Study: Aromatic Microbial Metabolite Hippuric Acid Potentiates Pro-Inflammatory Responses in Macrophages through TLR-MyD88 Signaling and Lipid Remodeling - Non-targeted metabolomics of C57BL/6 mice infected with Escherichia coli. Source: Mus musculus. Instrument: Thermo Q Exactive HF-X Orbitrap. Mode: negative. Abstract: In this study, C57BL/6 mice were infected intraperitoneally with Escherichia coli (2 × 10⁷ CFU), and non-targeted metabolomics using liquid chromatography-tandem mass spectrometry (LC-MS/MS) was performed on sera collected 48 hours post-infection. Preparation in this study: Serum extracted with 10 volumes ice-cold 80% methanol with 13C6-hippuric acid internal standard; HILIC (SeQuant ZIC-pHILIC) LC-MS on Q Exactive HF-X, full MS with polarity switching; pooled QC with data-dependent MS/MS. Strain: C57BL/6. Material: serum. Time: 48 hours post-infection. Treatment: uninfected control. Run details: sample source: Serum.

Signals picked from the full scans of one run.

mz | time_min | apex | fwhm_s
556.3261 | 2.73 | 4.2e7 | 42
580.3264 | 2.73 | 3.8e7 | 46
409.2362 | 2.73 | 2.8e7 | 45
433.2362 | 2.73 | 2.6e7 | 46
117.0556 | 2.73 | 1.2e7 | 16
129.0556 | 2.73 | 7.7e6 | 25
140.0811 | 2.73 | 6.2e6 | 3
237.1246 | 2.73 | 5.5e6 | 17
184.0710 | 2.74 | 4.2e8 | 4
178.0509 | 2.74 | 2.1e8 | 4
407.2805 | 2.74 | 1.1e8 | 6
144.0665 | 2.74 | 2.6e7 | 3
103.0399 | 2.74 | 2.2e7 | 4
87.0451 | 2.74 | 2.1e7 | 4
183.0678 | 2.74 | 1.7e7 | 4
188.0714 | 2.74 | 9.9e6 | 4
134.0610 | 2.74 | 7.6e6 | 4
176.0387 | 2.74 | 7.2e6 | 3
202.0510 | 2.76 | 8.8e7 | 4
251.1290 | 2.76 | 4.5e7 | 4
245.0932 | 2.76 | 2.2e7 | 3
221.0743 | 2.76 | 1.9e7 | 4
393.2649 | 2.76 | 1.6e7 | 6
295.1186 | 2.76 | 1.1e7 | 4
309.1014 | 2.76 | 7.3e6 | 3
125.0355 | 2.78 | 2.6e7 | 4
189.0750 | 2.78 | 9.7e6 | 4
443.1561 | 2.78 | 6.7e6 | 4
212.0023 | 2.80 | 6.6e8 | 8
87.0087 | 2.80 | 2.7e7 | 3
160.0699 | 2.80 | 6.6e6 | 6
75.0087 | 2.82 | 1.7e8 | 4
94.9806 | 2.82 | 1.2e7 | 3
212.0000 | 2.84 | 8.7e6 | 11
87.0087 | 2.86 | 2.0e8 | 4
75.0087 | 2.86 | 1.6e8 | 6
75.0087 | 2.87 | 1.5e8 | 4
178.0509 | 2.87 | 6.4e6 | 9
87.0087 | 2.89 | 2.6e8 | 4
75.0087 | 2.91 | 1.7e8 | 12
204.0665 | 2.91 | 7.8e6 | 3
87.0087 | 2.93 | 2.6e8 | 9
204.0666 | 2.97 | 2.0e7 | 4
93.0345 | 2.97 | 6.7e6 | 13
94.9806 | 3.02 | 1.2e7 | 13
75.0087 | 3.04 | 1.1e8 | 9
283.0823 | 3.06 | 1.4e7 | 11
178.0509 | 3.06 | 5.0e6 | 13
166.0542 | 3.10 | 6.2e6 | 6
75.0087 | 3.15 | 8.9e7 | 4
87.0088 | 3.15 | 3.9e7 | 6
93.0345 | 3.15 | 6.4e6 | 20
218.1034 | 3.15 | 6.1e6 | 4
179.0349 | 3.17 | 6.7e6 | 13
75.0087 | 3.19 | 8.7e7 | 8
87.0087 | 3.19 | 3.6e7 | 6
94.9806 | 3.19 | 1.3e7 | 6
103.0400 | 3.21 | 3.3e7 | 4
111.0199 | 3.23 | 1.4e7 | 4
103.0400 | 3.27 | 5.7e7 | 4
89.0243 | 3.27 | 1.2e7 | 3
75.0087 | 3.28 | 7.0e7 | 7
111.0199 | 3.28 | 1.7e7 | 4
166.0179 | 3.28 | 1.3e7 | 7
94.9806 | 3.28 | 1.3e7 | 4
218.1033 | 3.30 | 1.7e7 | 9
166.0542 | 3.30 | 7.4e6 | 11
103.0400 | 3.32 | 6.5e7 | 4
111.0199 | 3.32 | 1.6e7 | 6
89.0243 | 3.34 | 1.5e8 | 3
89.0244 | 3.36 | 2.4e8 | 4
94.9805 | 3.36 | 1.2e7 | 34
75.0087 | 3.38 | 5.5e7 | 4
111.0199 | 3.38 | 1.4e7 | 7
89.0243 | 3.40 | 4.6e8 | 3
103.0400 | 3.40 | 7.9e7 | 21
90.0276 | 3.40 | 2.2e7 | 4
184.0710 | 3.40 | 6.6e6 | 12
89.0244 | 3.42 | 6.3e8 | 4
75.0087 | 3.42 | 5.4e7 | 7
201.0575 | 3.42 | 6.6e6 | 12
89.0243 | 3.43 | 6.9e8 | 4
187.0418 | 3.45 | 3.9e7 | 6
212.0023 | 3.51 | 2.2e7 | 13
89.0243 | 3.53 | 1.5e9 | 7
89.0244 | 3.56 | 1.7e9 | 4
89.0305 | 3.60 | 5.6e6 | 10
89.0244 | 3.64 | 2.1e9 | 6
126.9049 | 3.64 | 9.2e6 | 12
89.0244 | 3.66 | 2.3e9 | 4
89.0244 | 3.68 | 2.6e9 | 3
187.0419 | 3.68 | 8.7e7 | 13
186.0455 | 3.68 | 2.1e7 | 15
75.0087 | 3.68 | 1.6e7 | 13
89.0244 | 3.71 | 2.8e9 | 7
89.0243 | 3.73 | 2.7e9 | 7
89.0244 | 3.77 | 2.6e9 | 8
181.0506 | 3.79 | 1.0e7 | 4
89.0258 | 3.81 | 3.2e7 | 8
89.0173 | 3.81 | 8.2e6 | 4
89.0320 | 3.81 | 5.4e6 | 4
181.0507 | 3.84 | 1.3e7 | 7
89.0244 | 3.86 | 1.6e9 | 7
212.0024 | 3.88 | 1.2e7 | 11
166.0542 | 3.88 | 8.1e6 | 35
103.0400 | 3.90 | 3.2e7 | 4
89.0244 | 3.92 | 8.1e8 | 4
75.0087 | 3.92 | 8.8e6 | 7
94.9806 | 3.96 | 1.4e7 | 10
89.0244 | 3.98 | 6.4e8 | 7
103.0400 | 4.01 | 2.6e7 | 7
166.0543 | 4.01 | 9.0e6 | 9
75.0087 | 4.01 | 7.7e6 | 16
94.9806 | 4.07 | 1.5e7 | 9
89.0244 | 4.09 | 4.2e8 | 9
103.0400 | 4.11 | 2.1e7 | 10
166.0543 | 4.12 | 9.8e6 | 6
187.0419 | 4.14 | 1.6e7 | 6
186.0455 | 4.16 | 1.3e7 | 4
93.0345 | 4.16 | 6.0e6 | 4
112.0516 | 4.18 | 8.3e6 | 8
89.0244 | 4.20 | 3.5e8 | 10
281.2487 | 4.20 | 1.1e7 | 13
166.0543 | 4.20 | 9.6e6 | 6
255.2331 | 4.22 | 1.2e7 | 36
279.2330 | 4.22 | 8.3e6 | 15
93.0345 | 4.24 | 6.2e6 | 4
103.0400 | 4.26 | 1.5e7 | 8
89.0244 | 4.27 | 3.4e8 | 4
94.9806 | 4.29 | 1.6e7 | 12
91.0400 | 4.29 | 1.3e7 | 7
166.0543 | 4.29 | 1.1e7 | 21
112.0516 | 4.29 | 9.9e6 | 7
89.0244 | 4.31 | 3.4e8 | 6
94.9806 | 4.33 | 1.4e7 | 7
89.0244 | 4.37 | 3.0e8 | 4
91.0399 | 4.39 | 1.8e7 | 7
91.0400 | 4.46 | 1.7e7 | 11
89.0244 | 4.55 | 2.7e8 | 6
135.0662 | 4.55 | 1.5e7 | 17
128.0353 | 4.63 | 1.4e7 | 4
243.0623 | 4.63 | 7.2e6 | 7
89.0244 | 4.67 | 2.6e8 | 9
94.9806 | 4.69 | 1.6e7 | 7
94.9806 | 4.72 | 1.5e7 | 6
93.0345 | 4.74 | 6.4e6 | 17
111.0199 | 4.76 | 1.4e7 | 15
243.0623 | 4.78 | 1.2e7 | 18
124.9913 | 4.82 | 2.5e7 | 10
166.0543 | 4.84 | 9.4e6 | 16
128.0353 | 4.85 | 3.1e7 | 12
89.0244 | 4.87 | 2.1e8 | 8
103.0149 | 4.89 | 3.0e7 | 11
89.0245 | 4.91 | 2.0e8 | 4
128.0353 | 4.91 | 3.2e7 | 6
124.9914 | 4.93 | 2.6e7 | 4
103.0149 | 4.95 | 2.9e7 | 15
89.0244 | 4.97 | 1.8e8 | 6
128.0353 | 4.98 | 3.1e7 | 12
187.0420 | 4.98 | 1.6e7 | 4
103.0400 | 4.98 | 5.2e6 | 13
94.9806 | 5.00 | 1.8e7 | 6
89.0244 | 5.02 | 1.5e8 | 15
93.0346 | 5.02 | 5.9e6 | 6
94.9806 | 5.08 | 1.6e7 | 3
166.0543 | 5.08 | 1.0e7 | 18
93.0345 | 5.10 | 6.3e6 | 8
128.0352 | 5.19 | 2.8e7 | 7
166.0542 | 5.21 | 1.0e7 | 5
93.0345 | 5.21 | 6.0e6 | 7
164.0717 | 5.23 | 2.5e7 | 7
75.0087 | 5.23 | 7.0e6 | 20
128.0353 | 5.27 | 2.6e7 | 4
89.0244 | 5.28 | 6.0e7 | 7
164.0717 | 5.32 | 4.4e7 | 6
128.0353 | 5.32 | 2.9e7 | 6
75.0087 | 5.32 | 7.8e6 | 11
174.0989 | 5.32 | 7.1e6 | 4
93.0346 | 5.32 | 6.0e6 | 24
94.9806 | 5.34 | 1.6e7 | 24
187.0419 | 5.34 | 5.7e6 | 4
128.0353 | 5.42 | 2.8e7 | 6
164.0718 | 5.45 | 5.3e7 | 17
166.0543 | 5.45 | 1.1e7 | 12
174.0989 | 5.45 | 9.8e6 | 17
128.0353 | 5.47 | 2.5e7 | 4
75.0087 | 5.47 | 6.7e6 | 4
75.0087 | 5.53 | 6.5e6 | 9
89.0245 | 5.57 | 3.4e7 | 3
94.9806 | 5.57 | 1.6e7 | 10
166.0543 | 5.57 | 1.1e7 | 8
89.0244 | 5.60 | 3.1e7 | 6
89.0244 | 5.62 | 3.0e7 | 5
166.0543 | 5.64 | 1.1e7 | 9
89.0244 | 5.66 | 2.9e7 | 7
75.0087 | 5.66 | 5.8e6 | 3
75.0087 | 5.72 | 5.8e6 | 5
80.9168 | 5.73 | 5.0e6 | 6
94.9806 | 5.75 | 1.5e7 | 14
75.0087 | 5.77 | 6.1e6 | 14
